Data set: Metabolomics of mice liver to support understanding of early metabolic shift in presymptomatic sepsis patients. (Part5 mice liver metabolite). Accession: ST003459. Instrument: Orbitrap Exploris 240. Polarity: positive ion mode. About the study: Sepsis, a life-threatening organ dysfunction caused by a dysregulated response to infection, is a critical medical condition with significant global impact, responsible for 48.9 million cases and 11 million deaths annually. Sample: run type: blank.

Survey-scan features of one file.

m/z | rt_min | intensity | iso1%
336.803 | 5.67 | 2.5e4 | -
400.800 | 5.67 | 2.2e4 | -
330.170 | 5.67 | 2.1e4 | -
346.009 | 5.67 | 1.7e4 | -
177.112 | 5.68 | 2.5e5 | -
217.105 | 5.68 | 2.1e5 | -
212.149 | 5.68 | 5.5e4 | -
127.075 | 5.68 | 4.6e4 | -
318.792 | 5.68 | 4.2e4 | -
81.954 | 5.68 | 2.9e4 | -
125.060 | 5.68 | 2.2e4 | -
305.179 | 5.68 | 2.0e4 | -
283.900 | 5.68 | 2.0e4 | -
260.878 | 5.68 | 1.9e4 | -
151.972 | 5.68 | 1.9e4 | -
71.086 | 5.70 | 3.3e4 | -
262.877 | 5.70 | 3.0e4 | -
83.049 | 5.71 | 2.7e4 | -
318.191 | 5.72 | 9.0e4 | -
269.211 | 5.72 | 2.5e4 | -
159.065 | 5.72 | 1.9e4 | -
233.102 | 5.73 | 2.9e4 | -
268.139 | 5.73 | 2.4e4 | -
273.094 | 5.73 | 2.1e4 | -
138.128 | 5.73 | 1.7e4 | -
185.081 | 5.75 | 1.9e4 | -
140.071 | 5.75 | 1.9e4 | -
300.202 | 5.76 | 3.6e5 | -
283.175 | 5.76 | 1.8e5 | -
250.144 | 5.76 | 8.2e4 | -
73.028 | 5.76 | 4.2e4 | -
227.201 | 5.76 | 1.8e4 | -
142.050 | 5.76 | 1.8e4 | -
179.091 | 5.77 | 4.1e4 | -
253.216 | 5.77 | 2.6e4 | -
282.170 | 5.77 | 1.7e4 | -
226.134 | 5.78 | 2.2e4 | -
158.118 | 5.79 | 1.8e4 | -
291.141 | 5.81 | 4.7e4 | -
220.133 | 5.81 | 4.2e4 | -
467.801 | 5.81 | 4.1e4 | -
122.974 | 5.81 | 3.5e4 | -
173.165 | 5.81 | 3.4e4 | -
158.081 | 5.81 | 2.4e4 | -
184.097 | 5.81 | 2.4e4 | -
220.118 | 5.81 | 2.3e4 | -
286.186 | 5.82 | 4.5e4 | -
96.982 | 5.82 | 2.5e4 | -
261.893 | 5.82 | 1.9e4 | -
101.107 | 5.82 | 1.8e4 | -
224.956 | 5.83 | 1.8e4 | -
228.121 | 5.84 | 2.6e4 | -
281.248 | 5.84 | 2.1e4 | -
258.251 | 5.84 | 1.9e4 | -
151.985 | 5.84 | 1.8e4 | -
111.117 | 5.84 | 1.8e4 | -
206.139 | 5.85 | 1.7e5 | -
165.112 | 5.85 | 7.2e4 | -
181.072 | 5.85 | 3.0e4 | -
94.065 | 5.85 | 2.5e4 | -
112.076 | 5.85 | 1.9e4 | -
202.107 | 5.87 | 2.8e4 | -
331.889 | 5.87 | 1.9e4 | -
199.108 | 5.87 | 1.8e4 | -
115.039 | 5.88 | 2.2e4 | -
138.055 | 5.88 | 1.8e4 | -
252.109 | 5.89 | 1.5e5 | -
312.181 | 5.90 | 4.1e4 | -
264.159 | 5.90 | 2.3e4 | -
217.100 | 5.90 | 1.9e4 | -
272.258 | 5.90 | 1.7e4 | -
269.159 | 5.92 | 3.6e5 | -
219.174 | 5.92 | 2.2e4 | -
209.128 | 5.92 | 2.2e4 | -
171.169 | 5.92 | 1.9e4 | -
270.155 | 5.93 | 1.4e5 | -
235.118 | 5.93 | 4.1e4 | -
314.314 | 5.93 | 2.9e4 | -
153.066 | 5.93 | 1.8e4 | -
159.102 | 5.94 | 3.4e5 | -
258.170 | 5.94 | 1.9e5 | -
71.049 | 5.94 | 8.0e4 | -
194.139 | 5.94 | 3.8e4 | -
210.112 | 5.94 | 2.7e4 | -
142.086 | 5.95 | 4.3e4 | -
152.128 | 5.95 | 1.9e4 | -
251.201 | 5.95 | 1.7e4 | -
99.080 | 5.95 | 1.7e4 | -
142.165 | 5.95 | 1.7e4 | -
136.954 | 5.96 | 1.9e4 | -
344.228 | 5.97 | 3.1e5 | -
422.804 | 5.97 | 3.5e4 | -
93.070 | 5.97 | 2.6e4 | -
185.117 | 5.97 | 1.9e4 | -
183.149 | 5.99 | 1.7e5 | -
114.066 | 5.99 | 8.3e4 | -
199.108 | 5.99 | 6.6e4 | -
151.985 | 5.99 | 2.3e4 | -
177.993 | 5.99 | 2.2e4 | -
346.009 | 5.99 | 1.8e4 | -
165.112 | 6.00 | 1.3e5 | -
103.075 | 6.00 | 6.8e4 | -
495.741 | 6.00 | 2.3e4 | -
172.097 | 6.00 | 2.2e4 | -
336.931 | 6.00 | 2.2e4 | -
266.873 | 6.00 | 2.0e4 | -
133.086 | 6.01 | 3.4e5 | -
261.131 | 6.01 | 1.0e5 | -
431.777 | 6.01 | 4.0e4 | -
155.118 | 6.01 | 2.8e4 | -
326.269 | 6.01 | 2.7e4 | -
197.128 | 6.01 | 2.6e4 | -
521.773 | 6.01 | 2.6e4 | -
283.900 | 6.01 | 1.8e4 | -
394.831 | 6.01 | 1.8e4 | -
186.112 | 6.02 | 7.1e4 | -
195.113 | 6.02 | 4.4e4 | -
266.175 | 6.02 | 2.7e4 | -
146.974 | 6.02 | 2.1e4 | -
152.100 | 6.02 | 2.1e4 | -
192.123 | 6.02 | 2.0e4 | -
109.076 | 6.02 | 1.9e4 | -
202.107 | 6.02 | 1.7e4 | -
170.081 | 6.03 | 2.4e4 | -
257.211 | 6.03 | 2.2e4 | -
224.956 | 6.03 | 1.9e4 | -
269.197 | 6.04 | 5.8e4 | -
313.186 | 6.06 | 3.7e5 | 15
330.212 | 6.06 | 1.6e5 | 16
208.133 | 6.06 | 1.4e5 | -
164.093 | 6.06 | 3.4e4 | -
142.123 | 6.06 | 1.9e4 | -
331.889 | 6.06 | 1.7e4 | -
347.145 | 6.07 | 1.3e5 | -
168.066 | 6.07 | 2.3e4 | -
224.113 | 6.07 | 2.2e4 | -
191.000 | 6.07 | 2.1e4 | -
101.107 | 6.07 | 1.8e4 | -
168.138 | 6.08 | 6.8e4 | -
126.055 | 6.08 | 4.1e4 | -
328.160 | 6.10 | 1.2e5 | -
138.055 | 6.10 | 2.2e4 | -
388.254 | 6.12 | 3.1e5 | -
135.102 | 6.12 | 2.7e5 | -
117.091 | 6.12 | 1.9e5 | -
157.083 | 6.12 | 1.8e5 | -
203.091 | 6.12 | 9.7e4 | -
240.144 | 6.12 | 5.0e4 | -
224.122 | 6.12 | 4.5e4 | -
499.828 | 6.12 | 2.8e4 | -
271.227 | 6.12 | 2.5e4 | -
139.050 | 6.12 | 2.3e4 | -
214.107 | 6.12 | 1.8e4 | -
113.096 | 6.13 | 3.9e5 | -
222.149 | 6.13 | 3.8e5 | -
158.118 | 6.13 | 3.0e5 | 9
203.139 | 6.13 | 1.8e5 | -
177.112 | 6.13 | 1.5e5 | -
152.128 | 6.13 | 5.3e4 | -
219.123 | 6.13 | 5.2e4 | -
243.084 | 6.13 | 3.2e4 | -
237.133 | 6.13 | 2.8e4 | -
130.123 | 6.13 | 2.1e4 | -
121.065 | 6.13 | 1.9e4 | -
313.186 | 6.14 | 3.7e5 | -
241.095 | 6.14 | 8.2e4 | -
125.107 | 6.14 | 5.0e4 | -
472.781 | 6.14 | 2.2e4 | -
364.834 | 6.14 | 2.2e4 | -
259.115 | 6.14 | 2.2e4 | -
143.082 | 6.14 | 2.1e4 | -
169.122 | 6.14 | 2.0e4 | -
152.100 | 6.14 | 1.8e4 | -
163.075 | 6.14 | 1.7e4 | -
297.154 | 6.15 | 3.5e5 | -
215.032 | 6.15 | 4.0e4 | -
233.102 | 6.15 | 3.3e4 | -
273.095 | 6.15 | 3.1e4 | -
154.086 | 6.15 | 2.4e4 | -
282.170 | 6.16 | 2.0e5 | -
112.076 | 6.16 | 2.6e4 | -
125.071 | 6.16 | 2.3e4 | -
179.128 | 6.17 | 1.5e5 | -
184.144 | 6.17 | 1.0e5 | -
201.110 | 6.17 | 4.8e4 | -
161.117 | 6.17 | 3.9e4 | -
185.081 | 6.17 | 3.9e4 | -
227.089 | 6.17 | 3.8e4 | -
130.050 | 6.17 | 3.5e4 | -
139.123 | 6.17 | 3.3e4 | -
103.039 | 6.17 | 3.0e4 | -
119.070 | 6.17 | 2.5e4 | -
331.889 | 6.17 | 1.9e4 | -
159.113 | 6.18 | 4.6e4 | -
193.107 | 6.18 | 3.3e4 | -
123.117 | 6.18 | 2.7e4 | -
145.086 | 6.18 | 2.5e4 | -
114.063 | 6.18 | 2.3e4 | -
109.076 | 6.18 | 2.0e4 | -
177.076 | 6.20 | 1.0e5 | -
129.091 | 6.20 | 2.9e4 | -
305.179 | 6.20 | 2.3e4 | -
80.948 | 6.20 | 2.2e4 | -
160.133 | 6.21 | 6.3e4 | -
156.152 | 6.21 | 5.2e4 | -
131.951 | 6.21 | 2.4e4 | -
181.085 | 6.21 | 2.2e4 | -
89.079 | 6.21 | 2.1e4 | -
160.097 | 6.21 | 2.0e4 | -
330.337 | 6.21 | 1.9e4 | -
192.123 | 6.21 | 1.9e4 | -
171.115 | 6.22 | 1.3e5 | -
201.123 | 6.22 | 3.5e4 | -
143.064 | 6.22 | 3.0e4 | -
216.123 | 6.22 | 2.7e4 | -
97.040 | 6.22 | 2.7e4 | -
162.112 | 6.22 | 2.4e4 | -
270.279 | 6.22 | 2.1e4 | -
336.931 | 6.22 | 1.9e4 | -
374.238 | 6.23 | 2.6e5 | 16
432.280 | 6.23 | 2.1e5 | -
357.212 | 6.23 | 1.7e5 | -
190.107 | 6.23 | 4.0e4 | -
67.054 | 6.24 | 3.8e4 | -
370.295 | 6.24 | 2.3e4 | -
254.160 | 6.24 | 2.3e4 | -
264.159 | 6.25 | 4.3e4 | -
85.101 | 6.25 | 3.4e4 | -
185.128 | 6.25 | 2.9e4 | -
179.091 | 6.25 | 2.0e4 | -
111.117 | 6.25 | 1.8e4 | -
372.187 | 6.26 | 3.5e5 | -
187.144 | 6.26 | 1.7e5 | -
170.118 | 6.26 | 1.1e5 | -
95.049 | 6.26 | 3.7e4 | -
233.102 | 6.26 | 3.1e4 | -
197.078 | 6.26 | 3.1e4 | -
224.956 | 6.26 | 2.3e4 | -
346.009 | 6.26 | 2.2e4 | -
209.138 | 6.28 | 3.3e5 | -
214.107 | 6.28 | 2.8e4 | -
169.122 | 6.28 | 2.2e4 | -
174.112 | 6.29 | 2.6e4 | -
175.096 | 6.30 | 4.4e4 | -
70.048 | 6.30 | 3.4e4 | -
183.050 | 6.30 | 2.6e4 | -
136.076 | 6.30 | 2.5e4 | -
232.170 | 6.30 | 2.5e4 | -
177.993 | 6.30 | 2.3e4 | -
331.889 | 6.30 | 2.3e4 | -
226.134 | 6.30 | 2.2e4 | -
138.091 | 6.30 | 2.0e4 | -
146.974 | 6.30 | 1.9e4 | -
330.212 | 6.31 | 1.7e5 | -
341.181 | 6.31 | 1.3e5 | -
263.149 | 6.31 | 5.3e4 | -
149.972 | 6.31 | 3.8e4 | -
372.257 | 6.31 | 3.0e4 | -
227.175 | 6.32 | 3.3e5 | 13
169.086 | 6.32 | 3.2e5 | -
109.065 | 6.32 | 1.1e5 | -
476.307 | 6.32 | 1.0e5 | -
103.039 | 6.32 | 1.9e4 | -
199.144 | 6.34 | 1.3e5 | -
204.123 | 6.34 | 1.2e5 | -
187.096 | 6.34 | 1.2e5 | -
284.170 | 6.34 | 1.1e5 | -
266.147 | 6.34 | 1.1e5 | -
267.144 | 6.34 | 9.3e4 | -
592.841 | 6.34 | 8.3e4 | 68
244.166 | 6.34 | 4.6e4 | -
127.039 | 6.34 | 2.9e4 | -
281.247 | 6.34 | 2.7e4 | -
230.139 | 6.34 | 2.4e4 | -
152.100 | 6.34 | 2.1e4 | -
255.157 | 6.34 | 1.8e4 | -
152.020 | 6.35 | 1.0e5 | -
643.364 | 6.35 | 8.8e4 | 69
201.112 | 6.35 | 5.5e4 | -
163.039 | 6.35 | 2.8e4 | -
418.265 | 6.36 | 2.7e5 | 19
239.137 | 6.36 | 2.3e5 | -
172.133 | 6.36 | 1.7e5 | -
112.112 | 6.36 | 5.4e4 | -
342.170 | 6.36 | 4.7e4 | -
401.238 | 6.36 | 4.5e4 | -
255.110 | 6.36 | 2.6e4 | -
163.123 | 6.36 | 2.6e4 | -
184.097 | 6.36 | 2.5e4 | -
125.071 | 6.36 | 1.9e4 | -
225.110 | 6.37 | 1.1e5 | -
287.081 | 6.37 | 8.8e4 | -
154.086 | 6.37 | 2.8e4 | -
168.123 | 6.37 | 2.0e4 | -
149.985 | 6.37 | 2.0e4 | -
266.873 | 6.37 | 1.9e4 | -
416.213 | 6.38 | 2.9e5 | -
386.780 | 6.38 | 3.0e4 | -
141.031 | 6.38 | 2.7e4 | -
283.213 | 6.39 | 1.1e5 | -
188.152 | 6.39 | 9.6e4 | -
181.086 | 6.39 | 5.8e4 | -
216.123 | 6.39 | 4.5e4 | -
205.047 | 6.39 | 2.6e4 | -
227.089 | 6.39 | 2.5e4 | -
102.091 | 6.41 | 1.2e5 | -
197.128 | 6.41 | 6.4e4 | -
181.116 | 6.41 | 2.4e4 | -
109.076 | 6.41 | 1.9e4 | -
278.232 | 6.42 | 1.5e5 | -
237.133 | 6.42 | 5.7e4 | -
246.206 | 6.42 | 5.3e4 | -
168.138 | 6.42 | 3.0e4 | -
448.275 | 6.42 | 2.5e4 | -
331.889 | 6.42 | 2.3e4 | -
260.149 | 6.42 | 2.1e4 | -
170.154 | 6.42 | 2.1e4 | -
99.055 | 6.42 | 2.1e4 | -
304.821 | 6.42 | 2.1e4 | -
279.159 | 6.42 | 2.0e4 | -
211.144 | 6.43 | 9.0e4 | -
148.973 | 6.43 | 5.0e4 | -
298.186 | 6.43 | 2.9e4 | -
253.216 | 6.43 | 2.6e4 | -
176.143 | 6.43 | 2.3e4 | -
374.239 | 6.44 | 1.5e5 | -
129.055 | 6.44 | 9.3e4 | -
207.099 | 6.44 | 6.4e4 | -
185.081 | 6.44 | 2.6e4 | -
279.134 | 6.45 | 1.4e5 | -
292.175 | 6.45 | 8.1e4 | -
336.931 | 6.45 | 2.9e4 | -
499.828 | 6.45 | 2.7e4 | -
117.102 | 6.45 | 2.7e4 | -
262.878 | 6.45 | 2.5e4 | -
270.279 | 6.45 | 2.0e4 | -
156.102 | 6.46 | 2.4e5 | -
462.291 | 6.46 | 1.2e5 | -
174.112 | 6.46 | 8.9e4 | -
139.075 | 6.46 | 7.7e4 | -
270.191 | 6.46 | 6.2e4 | -
188.143 | 6.46 | 3.6e4 | -
162.128 | 6.46 | 2.6e4 | -
151.112 | 6.46 | 2.2e4 | -
168.102 | 6.48 | 4.0e4 | -
202.180 | 6.48 | 3.3e4 | -
230.890 | 6.48 | 2.6e4 | -
129.102 | 6.48 | 2.6e4 | -
269.211 | 6.48 | 2.4e4 | -
110.060 | 6.48 | 2.3e4 | -
227.200 | 6.48 | 2.0e4 | -
143.081 | 6.48 | 1.8e4 | -
328.196 | 6.49 | 1.8e5 | -
460.239 | 6.49 | 1.7e5 | -
222.149 | 6.49 | 1.4e5 | -
191.154 | 6.49 | 3.9e4 | -
122.060 | 6.49 | 3.5e4 | -
158.081 | 6.49 | 2.5e4 | -
121.065 | 6.49 | 2.3e4 | -
135.080 | 6.49 | 2.1e4 | -
158.118 | 6.50 | 1.7e5 | -
180.099 | 6.50 | 9.0e4 | -
189.112 | 6.50 | 5.2e4 | -
212.126 | 6.50 | 5.0e4 | -
198.112 | 6.50 | 2.9e4 | -
163.112 | 6.50 | 2.8e4 | -
179.128 | 6.51 | 7.4e4 | -
218.139 | 6.51 | 6.5e4 | -
190.159 | 6.51 | 4.8e4 | -
145.086 | 6.51 | 3.7e4 | -
256.263 | 6.51 | 2.9e4 | -
191.128 | 6.52 | 6.6e4 | -
209.165 | 6.52 | 5.4e4 | -
253.128 | 6.52 | 2.2e4 | -
89.079 | 6.52 | 2.1e4 | -
297.191 | 6.53 | 1.5e5 | -
314.217 | 6.53 | 1.4e5 | -
160.133 | 6.53 | 1.2e5 | -
114.128 | 6.53 | 7.4e4 | -
673.357 | 6.55 | 1.7e5 | 62
418.265 | 6.55 | 1.5e5 | -
99.044 | 6.55 | 1.5e5 | -
157.086 | 6.55 | 7.9e4 | -
257.099 | 6.55 | 4.5e4 | -
195.088 | 6.56 | 2.0e5 | -
213.073 | 6.56 | 9.2e4 | -
622.855 | 6.56 | 8.6e4 | -
639.351 | 6.56 | 6.2e4 | -
290.160 | 6.56 | 2.9e4 | -
130.032 | 6.56 | 2.9e4 | -
504.265 | 6.57 | 1.4e5 | -
787.168 | 6.57 | 7.7e4 | -
197.080 | 6.57 | 6.4e4 | -
342.212 | 6.57 | 3.7e4 | -
168.138 | 6.57 | 3.7e4 | -
170.154 | 6.57 | 2.4e4 | -
138.055 | 6.57 | 2.0e4 | -
223.154 | 6.58 | 2.3e5 | -
115.037 | 6.58 | 1.1e5 | -
415.254 | 6.58 | 9.0e4 | -
